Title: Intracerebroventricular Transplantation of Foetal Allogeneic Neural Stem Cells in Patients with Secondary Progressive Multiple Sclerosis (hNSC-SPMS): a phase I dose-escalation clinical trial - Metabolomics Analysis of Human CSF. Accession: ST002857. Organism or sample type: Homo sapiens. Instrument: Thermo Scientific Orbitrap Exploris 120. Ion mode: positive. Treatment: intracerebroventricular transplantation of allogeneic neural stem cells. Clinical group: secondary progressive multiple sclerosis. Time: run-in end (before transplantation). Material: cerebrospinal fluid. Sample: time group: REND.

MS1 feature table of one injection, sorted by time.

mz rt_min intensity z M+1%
763.5952 2.51 5.2e4 - -
926.2488 2.51 5.0e4 - -
617.1556 2.52 8.1e4 1 44
131.9619 2.52 7.7e4 - -
810.0923 2.52 6.9e4 - -
357.3014 2.52 5.0e4 - -
145.9792 2.52 4.7e5 - -
711.1284 2.52 2.0e5 1 69
706.1735 2.52 1.0e5 - -
161.9974 2.52 5.8e4 - -
88.0758 2.52 5.2e4 - -
776.2328 2.52 1.3e5 - -
781.1882 2.52 1.1e5 - -
110.5219 2.52 7.2e4 - -
216.9226 2.52 6.7e4 - -
783.1866 2.52 6.0e4 - -
229.1410 2.52 5.2e4 - -
872.2216 2.52 4.5e4 - -
561.1109 2.53 3.0e5 1 39
431.0681 2.53 2.2e5 1 32
449.0789 2.53 1.1e5 - -
785.0851 2.53 1.0e5 - -
170.0964 2.53 8.6e4 - -
797.0843 2.54 1.3e5 - -
621.0779 2.54 7.0e4 - -
828.5580 2.54 6.4e4 - -
551.3559 2.54 6.3e4 - -
855.2067 2.54 4.7e4 - -
124.0870 2.54 5.0e5 - -
113.0711 2.54 5.0e5 - -
83.0605 2.54 3.7e5 - -
87.0918 2.54 2.1e5 - -
782.1889 2.54 8.0e4 - -
870.2237 2.54 7.9e4 - -
563.1082 2.54 7.1e4 - -
100.0759 2.54 6.1e4 - -
783.1673 2.54 5.2e4 - -
636.1480 2.54 4.7e4 - -
303.2530 2.55 3.7e5 - -
285.2425 2.55 3.3e5 - -
507.3293 2.55 1.0e5 - -
777.2333 2.55 8.4e4 1 69
688.1621 2.55 6.9e4 1 60
821.5885 2.55 6.6e4 - -
556.1554 2.55 5.4e4 - -
827.5519 2.55 4.6e4 - -
80.0495 2.55 4.0e5 - -
618.1016 2.55 2.2e5 - -
463.3033 2.55 1.4e5 1 23
797.5888 2.55 1.1e5 - -
918.1538 2.55 8.3e4 1 57
796.6208 2.55 6.2e4 - -
373.2949 2.55 5.9e4 - -
757.5569 2.55 4.6e4 - -
147.9773 2.56 2.4e5 - -
808.0769 2.56 2.1e5 1 61
419.2770 2.56 1.4e5 - -
343.7874 2.56 1.1e5 - -
869.2228 2.56 1.0e5 - -
100.1123 2.56 6.4e4 - -
555.1766 2.56 5.5e4 - -
924.2704 2.56 5.1e4 - -
158.9640 2.56 3.8e5 - -
783.0691 2.56 2.1e5 - -
864.2673 2.56 1.3e5 1 83
171.1492 2.56 9.0e4 - -
363.2507 2.56 8.7e4 - -
375.2506 2.56 8.3e4 - -
871.2214 2.56 5.5e4 - -
822.0921 2.56 4.7e4 - -
433.0650 2.56 4.5e4 - -
711.1280 2.56 2.0e5 - -
769.5605 2.56 1.5e5 - -
637.1092 2.56 1.2e5 - -
806.0608 2.56 1.1e5 - -
632.1539 2.56 1.1e5 - -
706.1729 2.56 9.0e4 - -
171.9430 2.56 5.8e4 - -
653.1248 2.56 5.6e4 - -
855.2301 2.57 1.2e5 - -
459.3295 2.57 6.5e4 - -
300.0785 2.57 1.9e5 - -
415.3033 2.57 1.4e5 - -
323.0771 2.58 1.7e5 - -
153.1386 2.58 5.7e4 - -
543.0720 2.58 1.7e5 - -
790.5726 2.58 1.7e5 1 63
270.9777 2.58 1.2e5 - -
764.5571 2.58 1.0e5 - -
858.5962 2.58 7.8e4 - -
150.0445 2.59 5.2e5 - -
470.0897 2.59 4.7e5 1 47
300.0608 2.59 4.5e5 - -
177.0397 2.59 4.3e5 - -
264.0903 2.59 4.2e5 - -
73.0466 2.59 4.1e5 - -
508.1888 2.59 3.8e5 - -
191.0709 2.59 3.5e5 - -
174.0400 2.59 3.1e5 - -
327.2508 2.59 3.0e5 - -
225.0430 2.59 3.0e5 - -
249.0585 2.59 2.6e5 - -
338.1091 2.59 2.5e5 - -
872.5392 2.59 2.2e5 - -
147.0642 2.59 2.2e5 - -
282.0510 2.59 2.0e5 - -
816.5883 2.59 1.8e5 1 58
324.0747 2.59 1.8e5 - -
250.0558 2.59 1.7e5 - -
359.0285 2.59 1.7e5 - -
207.0868 2.59 1.6e5 - -
151.0241 2.59 1.4e5 - -
382.0447 2.59 1.3e5 - -
147.0663 2.59 1.2e5 - -
284.3312 2.59 1.1e5 - -
243.0711 2.59 1.1e5 - -
814.5731 2.59 1.1e5 - -
840.5595 2.59 8.6e4 - -
794.5669 2.59 5.8e5 - -
754.5362 2.59 4.5e5 1 56
207.0331 2.59 3.6e5 - -
793.0535 2.59 3.5e5 - -
375.0951 2.59 2.5e5 - -
820.5821 2.59 2.2e5 - -
509.1888 2.59 2.1e5 - -
169.0347 2.59 1.9e5 - -
788.5583 2.59 1.8e5 - -
242.0739 2.59 1.5e5 - -
854.2292 2.60 3.0e5 - -
796.5825 2.60 2.9e5 - -
918.1538 2.60 2.5e5 1 81
931.2043 2.60 2.3e5 - -
819.5741 2.60 2.1e5 - -
140.0682 2.60 2.1e5 - -
770.0621 2.60 1.8e5 - -
67.0416 2.60 1.4e5 - -
150.1277 2.60 9.3e4 - -
285.2425 2.60 6.9e5 - -
303.2531 2.60 6.8e5 - -
105.9536 2.60 6.8e5 - -
637.1090 2.60 6.6e5 1 54
852.2306 2.60 4.5e5 - -
917.1529 2.60 2.6e5 - -
632.1536 2.60 2.4e5 - -
792.5517 2.60 2.2e5 - -
80.0369 2.60 1.8e5 - -
818.5678 2.60 1.5e5 - -
329.1596 2.60 1.3e5 - -
934.2037 2.60 7.5e4 - -
340.3575 2.61 1.4e5 - -
283.2244 2.61 1.2e5 - -
693.4763 2.61 1.1e5 - -
833.0842 2.61 5.6e4 - -
835.1242 2.61 5.3e4 - -
708.1700 2.61 5.4e5 1 65
270.2792 2.61 4.9e5 - -
561.1111 2.61 1.9e5 1 32
912.1978 2.61 1.7e5 1 82
69.0447 2.61 1.3e5 - -
864.2669 2.61 1.2e5 - -
154.9902 2.61 1.2e5 - -
870.2237 2.61 1.0e5 - -
413.0907 2.61 9.6e4 - -
688.5214 2.61 8.2e4 - -
927.2500 2.61 6.3e4 - -
552.6361 2.61 4.8e4 - -
866.2657 2.61 7.2e4 - -
556.1555 2.61 7.2e4 - -
753.5556 2.61 4.6e4 - -
545.0797 2.62 2.0e5 1 38
343.2858 2.62 1.8e5 - -
540.1239 2.62 1.2e5 - -
539.1821 2.62 8.3e4 - -
523.0977 2.62 7.5e4 - -
836.1243 2.62 4.7e4 - -
783.1672 2.62 2.0e5 - -
784.1675 2.62 1.7e5 1 65
538.1814 2.62 1.3e5 - -
914.1961 2.62 1.3e5 - -
521.1183 2.62 1.3e5 1 38
649.4505 2.62 1.2e5 1 52
170.0964 2.62 8.8e4 - -
773.5895 2.62 5.4e4 - -
540.1785 2.62 5.3e4 - -
341.2663 2.62 4.7e4 - -
613.1480 2.63 6.4e5 1 51
145.9792 2.63 4.9e5 - -
373.0807 2.63 3.0e5 - -
605.4242 2.63 2.8e5 1 37
600.4686 2.63 2.8e5 1 40
98.5122 2.63 2.3e5 - -
711.1283 2.63 2.3e5 1 57
778.2118 2.63 1.6e5 1 65
644.4948 2.63 1.5e5 1 38
447.1007 2.63 1.3e5 - -
706.1728 2.63 1.3e5 - -
658.2059 2.63 9.8e4 - -
572.1506 2.63 8.7e4 - -
871.2214 2.63 7.0e4 - -
743.5780 2.63 4.6e4 - -
763.1808 2.63 7.6e4 1 77
812.6725 2.63 6.3e4 - -
543.1369 2.63 5.8e4 - -
829.5665 2.63 5.4e4 - -
319.2244 2.63 5.1e4 - -
561.3977 2.64 5.3e5 1 33
423.3083 2.64 1.4e5 - -
556.1735 2.64 5.4e4 - -
637.1093 2.64 1.6e5 1 52
632.1539 2.64 1.5e5 - -
682.3638 2.64 9.1e4 - -
637.3058 2.65 6.9e5 1 35
556.4422 2.65 4.4e5 1 38
147.9773 2.65 2.6e5 - -
700.3142 2.65 2.2e5 - -
727.2758 2.65 1.4e5 - -
517.3714 2.65 7.2e5 1 31
110.0202 2.65 4.6e5 - -
767.1369 2.65 5.3e4 - -
512.4160 2.65 7.2e5 1 32
144.9633 2.65 5.8e4 - -
105.9537 2.66 7.4e5 - -
614.1480 2.66 2.3e5 - -
658.2060 2.66 1.6e5 1 47
615.1449 2.66 1.6e5 - -
657.1119 2.66 1.2e5 1 50
651.1042 2.66 1.0e5 - -
828.0549 2.66 4.8e4 - -
343.7876 2.66 7.6e4 - -
768.1378 2.66 4.5e4 - -
468.3897 2.67 7.6e5 1 25
124.0871 2.67 5.9e5 - -
87.0918 2.67 1.8e5 - -
128.1184 2.67 1.4e5 - -
82.0481 2.67 7.4e4 - -
217.1046 2.67 5.5e4 - -
815.5523 2.67 5.0e4 - -
85.0761 2.67 5.3e5 - -
424.3634 2.68 5.4e5 1 26
380.3372 2.68 3.4e5 1 19
713.1074 2.68 2.8e5 1 43
708.1516 2.68 1.8e5 1 43
821.0844 2.68 1.4e5 1 43
540.1242 2.68 1.4e5 - -
548.3011 2.68 1.2e5 1 33
795.0692 2.68 4.7e5 1 68
782.0614 2.68 4.4e5 - -
793.5592 2.68 3.4e5 2 100
545.0796 2.68 2.8e5 1 32
808.0767 2.68 2.5e5 1 56
770.5680 2.68 2.4e5 2 73
793.0537 2.68 2.2e5 - -
427.3032 2.68 1.9e5 - -
806.0609 2.68 1.7e5 - -
553.2566 2.68 1.6e5 - -
655.1040 2.68 1.2e5 1 46
188.0244 2.68 9.3e4 - -
785.0847 2.68 8.7e4 - -
356.2935 2.68 6.9e4 - -
805.0534 2.68 6.0e4 - -
768.0458 2.68 5.9e4 - -
835.6664 2.68 5.8e4 - -
757.5580 2.68 5.6e4 - -
840.5605 2.68 5.4e4 - -
705.5820 2.68 5.1e4 - -
136.0619 2.68 4.8e4 - -
822.5967 2.68 4.6e4 - -
695.0969 2.68 4.4e4 - -
763.0843 2.69 1.6e5 1 75
690.1414 2.69 1.5e5 1 51
363.3106 2.69 1.1e5 - -
770.6043 2.69 8.4e4 - -
833.0847 2.69 7.2e4 - -
813.6845 2.69 7.2e4 1 57
819.6076 2.69 6.7e4 - -
735.5735 2.69 5.2e4 - -
141.9587 2.69 5.1e4 - -
298.0862 2.69 4.5e4 - -
135.0030 2.69 4.4e5 - -
281.0511 2.69 4.3e5 - -
171.9430 2.69 3.6e5 - -
316.0921 2.69 2.2e5 - -
300.0608 2.69 2.0e5 - -
317.0900 2.69 1.7e5 - -
337.1291 2.69 1.5e5 - -
173.9412 2.69 1.3e5 - -
795.6090 2.69 1.3e5 1 66
767.5772 2.69 1.2e5 - -
314.1127 2.69 1.1e5 - -
338.1268 2.69 1.0e5 - -
731.6070 2.69 1.0e5 1 49
561.1109 2.69 7.6e4 - -
282.0507 2.69 6.5e4 - -
734.5681 2.69 5.7e4 - -
324.0746 2.69 4.8e4 - -
341.2663 2.70 3.5e5 - -
322.0778 2.70 3.4e5 - -
772.5856 2.70 1.2e5 1 41
877.5742 2.70 1.1e5 - -
789.6204 2.70 1.1e5 - -
744.5913 2.70 1.1e5 1 44
773.0742 2.70 9.4e4 - -
768.5520 2.70 8.4e4 2 56
264.0902 2.70 7.9e4 - -
746.6064 2.70 7.8e4 - -
338.1091 2.70 7.6e4 - -
763.5950 2.70 6.6e4 - -
827.5522 2.70 6.2e4 - -
858.5955 2.70 6.1e4 - -
775.0717 2.70 5.7e4 - -
852.5610 2.70 5.6e4 - -
323.0770 2.70 5.6e4 - -
335.0957 2.70 5.4e4 - -
862.5531 2.70 5.2e4 - -
895.5387 2.70 4.9e4 - -
789.5606 2.70 4.9e4 - -
814.5455 2.70 4.7e4 - -
116.0706 2.70 4.6e4 - -
795.5740 2.70 4.6e5 - -
781.0535 2.70 3.2e5 - -
807.0691 2.70 3.0e5 - -
783.0690 2.70 2.7e5 1 59
769.5608 2.70 2.2e5 - -
819.0692 2.70 1.4e5 - -
820.0766 2.70 1.4e5 - -
797.5887 2.70 1.0e5 1 46
821.5890 2.70 9.2e4 - -
772.0763 2.70 7.3e4 - -
304.2999 2.70 6.8e4 - -
828.5590 2.70 5.4e4 2 113
636.1478 2.70 4.7e4 - -
942.5417 2.70 4.6e4 - -
575.1266 2.70 6.9e5 1 33
570.1713 2.70 5.0e5 1 47
521.1186 2.70 1.5e5 - -
523.0976 2.70 6.2e4 - -
637.1272 2.71 1.3e5 - -
857.1860 2.71 6.8e5 1 75
635.1300 2.71 3.4e5 - -
505.0872 2.71 1.9e5 1 38
832.0763 2.71 4.7e4 - -
631.1751 2.71 4.5e4 - -
425.1096 2.72 6.5e5 1 27
373.0981 2.72 3.1e5 - -
403.1276 2.72 3.1e5 - -
817.1931 2.72 2.3e5 1 72
655.1043 2.72 2.2e5 1 44
331.2844 2.72 1.4e5 - -
420.1542 2.72 1.3e5 - -
621.0779 2.72 7.1e4 - -
355.2820 2.72 6.7e4 - -
695.0970 2.72 6.5e4 - -
166.0974 2.72 6.2e4 - -
297.2419 2.72 5.7e4 - -
837.6188 2.72 4.8e4 - -
622.0781 2.72 4.8e4 - -
763.0841 2.72 1.9e5 - -
380.3371 2.72 1.7e5 - -
363.3105 2.72 5.1e4 - -
385.2926 2.73 6.4e5 1 21
820.6196 2.73 4.7e4 - -
845.1134 2.73 2.1e5 1 83
841.1582 2.73 1.3e5 - -
840.1576 2.73 1.3e5 - -
842.1563 2.73 1.2e5 1 57
638.1277 2.73 5.0e4 - -
133.9600 2.73 4.9e4 - -
341.2663 2.74 6.3e5 1 19
80.0495 2.74 5.4e5 - -
336.3110 2.74 1.1e5 - -
319.2842 2.74 8.6e4 - -
161.9974 2.74 8.5e4 - -
75.0998 2.74 7.5e4 - -
427.3031 2.74 6.8e5 1 22
387.3106 2.74 6.9e4 - -
616.1224 2.74 6.7e4 - -
848.1119 2.75 8.5e4 1 80
105.9536 2.75 7.4e5 - -
707.4922 2.75 5.3e4 - -
702.5368 2.75 4.5e4 - -
872.1818 2.75 1.8e5 - -
248.1699 2.75 5.2e4 - -
799.1621 2.75 4.5e4 - -
785.1465 2.76 1.7e5 2 55
780.1909 2.76 1.3e5 - -
782.1899 2.76 1.3e5 1 48
781.1913 2.76 1.3e5 - -
658.5105 2.76 1.1e5 - -
787.1448 2.76 1.0e5 - -
663.4658 2.76 1.0e5 1 40
874.1799 2.76 7.7e4 - -
814.6881 2.76 5.9e4 - -
229.1410 2.76 5.7e4 - -
822.5242 2.76 4.8e4 - -
105.9536 2.76 5.9e5 - -
297.2399 2.76 2.7e5 - -
877.2670 2.76 2.4e5 1 50
520.1393 2.76 1.3e5 - -
862.2027 2.76 1.1e5 - -
923.1945 2.76 6.3e4 - -
